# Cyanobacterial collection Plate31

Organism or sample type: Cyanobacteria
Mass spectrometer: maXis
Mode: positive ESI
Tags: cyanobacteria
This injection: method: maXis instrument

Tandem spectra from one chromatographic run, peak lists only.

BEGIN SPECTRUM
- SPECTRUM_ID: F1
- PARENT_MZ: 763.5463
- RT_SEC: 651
- 105.0740;0.57
- 133.0963;0.61
- 158.9709;0.60
- 179.1169;0.54
- 226.9461;1.00
- 229.2018;0.57
- 235.1729;0.58
- 242.9331;0.56
- 252.8801;0.60
- 295.1683;0.56
- 309.1332;0.54
- 310.3101;0.63
- 368.2243;0.65
- 386.8738;0.54
- 391.2311;0.54
- 465.2042;0.54
- 466.2890;0.56
- 481.5532;0.56
- 542.3254;0.58
- 669.0850;0.57
- 760.5452;0.88
- 761.4707;0.73
END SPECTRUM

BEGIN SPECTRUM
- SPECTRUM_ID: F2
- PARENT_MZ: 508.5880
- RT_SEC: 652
- 111.1173;0.42
- 215.1449;0.42
- 226.9441;0.37
- 238.1422;0.40
- 242.2785;0.35
- 243.1343;0.35
- 256.2885;0.41
- 280.8781;0.35
- 309.2200;0.36
- 312.3391;0.34
- 318.3542;0.43
- 441.3051;0.37
- 447.3894;0.34
- 465.3044;0.40
- 490.5177;0.40
- 492.5070;0.47
- 493.5337;0.37
- 505.3875;0.35
- 506.4109;0.52
- 506.4577;1.00
- 506.4927;0.34
- 506.5637;0.44
END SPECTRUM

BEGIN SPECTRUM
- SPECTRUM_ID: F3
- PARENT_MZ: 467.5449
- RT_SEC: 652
- 130.1574;0.43
- 135.0063;0.42
- 172.1145;0.47
- 185.8916;0.51
- 212.2066;0.44
- 242.2822;0.40
- 273.9766;0.50
- 275.1308;0.41
- 284.2824;0.45
- 299.3505;0.49
- 329.2460;1.00
- 401.9989;0.49
- 405.3457;0.39
- 413.3344;0.49
- 414.3830;0.45
- 427.3458;0.46
- 459.5098;0.44
- 463.7216;0.39
- 464.3804;0.52
- 465.3946;0.42
- 465.5191;0.42
- 465.9271;0.59
END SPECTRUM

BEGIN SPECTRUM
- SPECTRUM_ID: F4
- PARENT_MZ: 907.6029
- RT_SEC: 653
- 173.1294;0.37
- 174.1419;0.44
- 226.9523;0.80
- 327.2229;0.31
- 339.2033;0.26
- 362.9231;0.28
- 430.9229;0.42
- 504.2457;0.32
- 520.2228;0.34
- 521.2439;0.28
- 537.2113;0.38
- 555.2310;0.33
- 565.2546;0.27
- 575.2614;0.31
- 576.2501;0.29
- 654.4084;0.26
- 662.2932;0.35
- 902.7560;0.37
- 903.5638;0.28
- 903.6217;0.30
- 903.6327;0.66
- 905.6149;1.00
END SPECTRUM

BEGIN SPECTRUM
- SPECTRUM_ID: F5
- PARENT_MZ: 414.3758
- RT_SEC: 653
- 106.0733;0.08
- 129.0535;0.06
- 213.0067;0.08
- 266.7567;0.07
- 294.7974;0.06
- 301.1357;0.11
- 302.9654;0.08
- 318.2329;0.06
- 371.1418;0.10
- 374.3386;0.06
- 401.2755;0.07
- 410.7111;0.10
- 411.3163;0.06
- 412.2941;0.06
- 412.3198;0.14
- 414.3700;1.00
END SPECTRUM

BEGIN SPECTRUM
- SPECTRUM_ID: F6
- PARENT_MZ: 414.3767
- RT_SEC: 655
- 116.0439;0.76
- 163.0714;0.72
- 189.0137;0.60
- 223.0328;1.00
- 226.9464;0.74
- 241.9062;0.60
- 255.1961;0.72
- 283.2471;0.64
- 285.7311;0.76
- 293.9337;0.67
- 301.1359;0.79
- 303.8323;0.83
- 308.9882;0.66
- 319.0461;0.74
- 348.2041;0.71
- 371.1631;0.74
- 372.1780;0.86
- 376.3651;0.72
- 411.3085;0.71
END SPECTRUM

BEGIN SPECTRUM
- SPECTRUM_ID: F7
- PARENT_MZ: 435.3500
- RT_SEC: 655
- 131.1671;0.70
- 154.1245;0.68
- 171.0191;0.64
- 178.8763;0.57
- 184.8922;0.83
- 186.8828;0.55
- 205.1938;0.61
- 214.2499;1.00
- 215.2581;0.51
- 242.2871;0.57
- 252.8745;0.61
- 254.8846;0.68
- 285.9936;0.58
- 320.8474;0.59
- 361.3349;0.65
- 367.9055;0.59
- 392.3868;0.46
- 392.4504;0.58
- 400.6501;0.52
- 403.2037;0.51
- 433.2552;0.72
- 433.3972;0.55
END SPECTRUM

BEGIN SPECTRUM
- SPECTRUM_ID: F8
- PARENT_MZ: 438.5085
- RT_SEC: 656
- 67.9405;0.27
- 175.0405;0.25
- 211.0570;0.24
- 215.2498;0.34
- 216.1647;0.29
- 220.8748;0.29
- 228.8307;0.27
- 242.3006;0.36
- 243.2884;0.51
- 243.9323;0.24
- 254.8756;0.26
- 267.7336;0.23
- 297.7821;0.38
- 329.2419;0.22
- 340.3432;0.23
- 371.1697;0.26
- 388.1577;0.27
- 420.4778;0.34
- 422.4038;0.30
- 435.3442;1.00
- 436.3468;0.90
- 436.4820;0.27
END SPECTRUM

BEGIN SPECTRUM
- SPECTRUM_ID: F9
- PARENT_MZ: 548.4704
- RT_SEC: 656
- 76.0898;0.09
- 126.9105;0.09
- 137.1094;0.12
- 184.8834;0.09
- 193.0134;0.17
- 201.1575;0.11
- 214.7916;0.10
- 219.1773;0.09
- 298.3490;0.10
- 305.1341;0.09
- 308.2756;0.10
- 323.2589;0.10
- 338.2682;0.10
- 350.2430;0.10
- 437.7553;0.09
- 477.3630;0.09
- 526.6893;0.11
- 531.4685;0.10
- 545.3440;0.17
- 545.3837;0.10
- 546.3452;0.12
- 548.4627;1.00
END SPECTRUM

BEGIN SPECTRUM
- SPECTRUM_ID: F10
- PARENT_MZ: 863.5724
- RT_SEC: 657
- 46.9392;0.02
- 68.9713;0.02
- 108.0795;0.02
- 277.1414;0.02
- 303.0772;0.02
- 318.2049;0.02
- 321.2368;0.02
- 410.8091;0.02
- 498.8968;0.03
- 501.1772;0.03
- 658.4794;0.02
- 720.3718;0.03
- 725.7662;0.02
- 728.8309;0.03
- 795.8541;0.02
- 797.5311;0.02
- 859.5995;0.03
- 860.5808;0.02
- 860.6228;0.06
- 861.4941;0.04
- 861.5709;0.05
- 863.5631;1.00
END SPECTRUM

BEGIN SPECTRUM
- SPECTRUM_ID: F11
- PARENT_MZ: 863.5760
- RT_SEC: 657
- 133.1031;0.02
- 174.1416;0.06
- 192.0721;0.02
- 226.9487;0.04
- 242.9312;0.02
- 244.0840;0.02
- 318.8626;0.02
- 320.8661;0.02
- 362.9329;0.02
- 373.2631;0.02
- 406.2684;0.02
- 453.3961;0.02
- 522.6104;0.03
- 713.8181;0.02
- 736.1849;0.02
- 842.5625;0.02
- 857.7408;0.02
- 859.5983;0.04
- 860.5964;0.05
- 861.5942;0.04
- 861.6329;0.03
- 863.5663;1.00
END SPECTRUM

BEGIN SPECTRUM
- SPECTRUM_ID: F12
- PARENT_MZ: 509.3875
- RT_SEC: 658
- 155.0333;0.02
- 193.1134;0.03
- 215.1948;0.03
- 237.1668;0.03
- 239.1598;0.03
- 263.2526;0.03
- 282.3213;0.03
- 293.2039;0.05
- 327.2185;0.03
- 333.2780;0.14
- 334.2717;0.03
- 334.2975;0.02
- 398.7181;0.03
- 399.2309;0.02
- 413.8672;0.03
- 421.3291;0.12
- 422.3326;0.07
- 447.8069;0.03
- 506.4330;0.03
- 507.3614;0.05
- 507.8077;0.04
- 509.3802;1.00
END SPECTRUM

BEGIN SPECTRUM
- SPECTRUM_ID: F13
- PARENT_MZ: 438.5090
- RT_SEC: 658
- 95.0861;0.39
- 140.1512;0.37
- 149.1332;0.34
- 175.9822;0.31
- 186.2091;0.30
- 187.8888;0.31
- 212.2330;0.36
- 214.1887;0.34
- 224.9819;0.43
- 235.1513;0.38
- 249.2205;0.33
- 260.1425;0.31
- 263.0298;0.35
- 321.8724;0.42
- 352.0562;0.34
- 363.0294;0.36
- 371.1511;0.77
- 393.4028;0.36
- 420.3849;0.40
- 434.4355;0.38
- 435.3498;1.00
- 436.3544;0.32
END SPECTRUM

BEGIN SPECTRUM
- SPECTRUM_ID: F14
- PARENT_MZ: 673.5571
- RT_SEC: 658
- 184.8892;0.05
- 194.1091;0.05
- 258.8355;0.05
- 304.2222;0.06
- 306.2650;0.05
- 309.2030;0.05
- 323.3562;0.05
- 337.8481;0.07
- 389.2426;0.05
- 392.2764;0.09
- 438.4977;0.05
- 457.3730;0.19
- 458.3230;0.05
- 537.4482;0.05
- 538.4665;0.05
- 585.4951;0.32
- 586.5059;0.11
- 608.4156;0.05
- 642.9183;0.05
- 670.5053;0.11
- 670.6797;0.05
- 673.5513;1.00
END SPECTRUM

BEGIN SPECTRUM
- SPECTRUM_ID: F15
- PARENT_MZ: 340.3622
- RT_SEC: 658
- 102.0903;0.07
- 158.1563;0.08
- 251.2354;0.06
- 269.8648;0.06
- 270.2868;0.08
- 296.2838;0.09
- 308.8986;0.08
- 337.9176;0.06
- 338.1950;0.08
- 338.3549;0.05
- 340.3596;1.00
END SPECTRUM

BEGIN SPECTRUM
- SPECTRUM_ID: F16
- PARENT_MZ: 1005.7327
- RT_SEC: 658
- 197.1305;0.06
- 226.9378;0.13
- 256.2921;0.08
- 304.2396;0.06
- 308.2533;0.08
- 362.9245;0.09
- 405.2781;0.06
- 417.9320;0.06
- 430.9176;0.09
- 437.2234;0.06
- 447.8827;0.06
- 450.2909;0.07
- 456.3461;0.07
- 498.8996;0.12
- 520.4380;0.07
- 600.8547;0.07
- 639.3983;0.06
- 672.4141;0.06
- 719.9140;0.09
- 1001.6999;0.06
- 1003.7112;0.20
- 1005.7205;1.00
END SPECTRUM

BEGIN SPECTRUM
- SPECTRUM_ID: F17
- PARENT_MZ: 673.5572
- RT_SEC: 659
- 150.0657;0.16
- 240.1340;0.14
- 269.9632;0.19
- 280.1588;0.27
- 296.1916;0.17
- 304.2163;0.31
- 315.1635;0.17
- 319.2611;0.15
- 453.2948;0.17
- 457.3711;0.51
- 458.3860;0.45
- 473.3767;0.15
- 496.4803;0.17
- 508.5751;0.17
- 537.4662;0.16
- 585.5009;1.00
- 586.4930;0.59
- 649.3868;0.15
- 670.5342;0.34
- 670.9650;0.22
- 671.5159;0.25
- 671.9297;0.16
END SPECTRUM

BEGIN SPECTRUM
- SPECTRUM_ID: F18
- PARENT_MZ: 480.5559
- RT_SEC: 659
- 155.0731;0.08
- 172.8624;0.05
- 228.2717;0.07
- 233.0930;0.06
- 243.2807;0.07
- 255.0703;0.05
- 258.0797;0.06
- 277.0660;0.08
- 291.7352;0.06
- 331.1655;0.06
- 338.3718;0.06
- 347.9683;0.06
- 357.7781;0.07
- 365.8261;0.06
- 396.2307;0.06
- 417.7941;0.08
- 434.3861;0.06
- 463.3970;0.06
- 477.2601;0.07
- 478.3651;0.07
- 478.5349;0.06
- 480.5506;1.00
END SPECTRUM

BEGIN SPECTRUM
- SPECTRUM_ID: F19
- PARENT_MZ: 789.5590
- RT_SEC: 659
- 226.9497;0.48
- 247.2077;0.40
- 278.0275;0.48
- 281.2224;0.40
- 304.1566;0.37
- 363.1701;0.40
- 383.2146;0.45
- 438.4856;0.37
- 489.3004;0.44
- 535.3098;1.00
- 536.3306;0.80
- 587.5193;0.46
- 599.2563;0.37
- 620.3887;0.46
- 670.1923;0.44
- 674.5065;0.40
- 785.5176;0.91
- 785.5816;0.50
- 786.5168;0.61
- 787.5369;0.71
- 787.5809;0.50
- 787.6382;0.71
END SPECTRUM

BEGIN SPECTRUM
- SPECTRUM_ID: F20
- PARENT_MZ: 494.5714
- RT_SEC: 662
- 116.0553;0.04
- 120.9635;0.04
- 133.1010;0.03
- 158.9625;0.06
- 159.1644;0.04
- 173.0641;0.05
- 190.1712;0.04
- 205.2093;0.05
- 233.0993;0.04
- 242.2849;0.06
- 243.2830;0.06
- 270.3202;0.04
- 320.2504;0.04
- 327.2298;0.03
- 362.9229;0.03
- 395.3441;0.04
- 457.3445;0.06
- 491.2823;0.05
- 491.3574;0.04
- 492.3511;0.04
- 492.5481;0.05
- 494.5679;1.00
END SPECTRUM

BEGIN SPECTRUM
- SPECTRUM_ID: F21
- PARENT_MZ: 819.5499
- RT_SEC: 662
- 118.1249;0.09
- 163.1130;0.09
- 226.9515;0.14
- 243.0761;0.09
- 294.9376;0.12
- 352.3631;0.09
- 362.9239;0.09
- 371.2440;0.08
- 435.3203;0.11
- 536.4465;0.08
- 575.3641;0.09
- 584.4509;0.13
- 592.4360;0.09
- 621.3364;0.08
- 663.0709;0.09
- 733.3971;0.11
- 815.5854;0.18
- 815.6464;0.12
- 816.5526;0.14
- 816.6151;0.13
- 817.5892;0.14
- 819.5419;1.00
END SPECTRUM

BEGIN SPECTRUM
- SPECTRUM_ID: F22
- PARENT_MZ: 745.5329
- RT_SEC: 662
- 197.8244;0.07
- 258.1598;0.08
- 262.1821;0.07
- 276.1989;0.08
- 299.2412;0.08
- 302.8843;0.07
- 329.2527;0.08
- 362.9353;0.08
- 371.1711;0.11
- 377.2308;0.08
- 491.3023;0.10
- 520.2982;0.07
- 567.4763;0.07
- 569.9301;0.07
- 670.9504;0.07
- 709.3896;0.24
- 741.6391;0.08
- 742.5412;0.14
- 743.4493;0.10
- 743.5389;0.10
- 743.7226;0.08
- 745.5221;1.00
END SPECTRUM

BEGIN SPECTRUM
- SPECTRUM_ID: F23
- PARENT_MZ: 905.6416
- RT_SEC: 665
- 226.9544;0.23
- 298.1541;0.10
- 307.2696;0.08
- 347.0334;0.08
- 349.1499;0.08
- 350.1883;0.09
- 362.9222;0.09
- 440.7725;0.09
- 453.3854;0.12
- 454.4057;0.12
- 516.2473;0.12
- 537.2410;0.08
- 595.8606;0.08
- 629.5134;0.08
- 631.2466;0.13
- 846.8073;0.10
- 885.5602;0.12
- 901.6276;0.09
- 901.6894;0.19
- 902.5940;0.14
- 902.6797;0.14
- 905.6309;1.00
END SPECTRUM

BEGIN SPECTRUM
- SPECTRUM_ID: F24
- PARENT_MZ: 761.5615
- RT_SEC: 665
- 133.0826;0.12
- 136.0469;0.12
- 141.0576;0.11
- 282.3169;0.13
- 359.1912;0.11
- 368.8816;0.13
- 396.2585;0.11
- 405.2571;0.15
- 409.2669;0.12
- 486.2939;0.12
- 488.7547;0.11
- 522.5947;0.15
- 530.8602;0.13
- 535.3239;0.36
- 743.7543;0.13
- 757.3870;0.13
- 757.4994;0.15
- 757.5485;0.25
- 758.6063;0.14
- 759.5076;0.12
- 759.5872;0.15
- 761.5567;1.00
END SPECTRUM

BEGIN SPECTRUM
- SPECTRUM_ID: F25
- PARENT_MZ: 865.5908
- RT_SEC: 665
- 172.1201;0.16
- 210.1191;0.16
- 226.9534;0.38
- 239.1789;0.17
- 279.2435;0.15
- 294.9377;0.16
- 365.2934;0.16
- 453.4002;0.18
- 476.3563;0.17
- 486.2983;0.16
- 533.2552;0.98
- 581.3646;0.22
- 583.2916;0.16
- 592.2673;1.00
- 593.2755;0.84
- 594.2411;0.19
- 743.4720;0.16
- 795.6439;0.30
- 860.0690;0.16
- 861.6166;0.21
- 862.6096;0.34
- 863.5620;0.49
END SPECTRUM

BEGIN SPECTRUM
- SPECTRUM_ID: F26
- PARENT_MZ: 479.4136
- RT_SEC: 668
- 132.9722;0.03
- 171.0380;0.02
- 180.1383;0.04
- 213.0746;0.02
- 226.9593;0.04
- 242.2850;0.03
- 256.3000;0.03
- 272.0959;0.03
- 283.2884;0.03
- 284.3211;0.02
- 304.0972;0.03
- 327.3516;0.02
- 330.8248;0.03
- 364.1734;0.04
- 369.2060;0.03
- 381.7973;0.03
- 441.3016;0.03
- 445.9598;0.03
- 446.7924;0.03
- 472.7226;0.02
- 476.4860;0.05
- 479.4068;1.00
END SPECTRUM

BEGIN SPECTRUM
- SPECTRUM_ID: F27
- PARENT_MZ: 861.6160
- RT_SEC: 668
- 167.0660;0.04
- 215.1247;0.04
- 291.1878;0.05
- 295.0996;0.05
- 339.0966;0.04
- 394.3665;0.06
- 405.2820;0.04
- 429.3151;0.05
- 442.2145;0.05
- 522.6074;0.05
- 559.4470;0.05
- 579.3620;0.08
- 588.4711;0.06
- 601.4402;0.05
- 857.5887;0.05
- 857.6740;0.13
- 858.6729;0.11
- 859.5767;0.09
- 859.6525;0.05
- 859.7134;0.06
- 860.0938;0.04
- 861.6093;1.00
END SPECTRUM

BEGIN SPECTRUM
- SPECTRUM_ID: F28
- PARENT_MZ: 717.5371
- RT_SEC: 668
- 152.1524;0.05
- 214.1217;0.05
- 286.3045;0.05
- 310.0013;0.05
- 350.1878;0.05
- 361.2342;0.05
- 362.2411;0.04
- 364.9050;0.05
- 451.3641;0.05
- 453.4087;0.05
- 463.3622;0.05
- 491.2965;0.39
- 492.3014;0.16
- 493.2946;0.07
- 550.4846;0.05
- 584.4675;0.06
- 649.2845;0.05
- 711.1034;0.06
- 713.5583;0.05
- 714.5488;0.06
- 715.5325;0.09
- 717.5270;1.00
END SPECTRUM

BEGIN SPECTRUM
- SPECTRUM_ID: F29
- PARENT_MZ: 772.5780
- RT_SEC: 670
- 146.1592;0.05
- 225.1972;0.04
- 226.9975;0.26
- 301.0490;0.04
- 362.9998;0.06
- 373.0418;0.05
- 428.3336;0.04
- 431.0036;0.06
- 466.0555;0.05
- 470.7249;0.05
- 476.4208;0.04
- 491.3968;1.00
- 492.3952;0.27
- 493.4057;0.05
- 499.0047;0.05
- 519.4031;0.06
- 618.7386;0.04
- 727.6193;0.05
- 728.6273;0.05
- 736.6187;0.05
- 769.6778;0.06
- 770.6860;0.06
END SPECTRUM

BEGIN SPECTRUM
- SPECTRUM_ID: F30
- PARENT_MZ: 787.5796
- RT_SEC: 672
- 106.9702;0.08
- 117.1143;0.09
- 158.9900;0.08
- 165.1216;0.08
- 226.9982;0.09
- 271.9796;0.08
- 318.3401;0.10
- 342.1512;0.08
- 425.2577;0.09
- 443.3544;0.09
- 516.0004;0.11
- 516.9969;0.08
- 535.4332;1.00
- 536.4269;0.48
- 574.5072;0.11
- 697.5797;0.08
- 752.6352;0.09
- 757.8371;0.12
- 783.7343;0.15
- 785.5928;0.08
- 785.6740;0.09
- 785.8214;0.11
END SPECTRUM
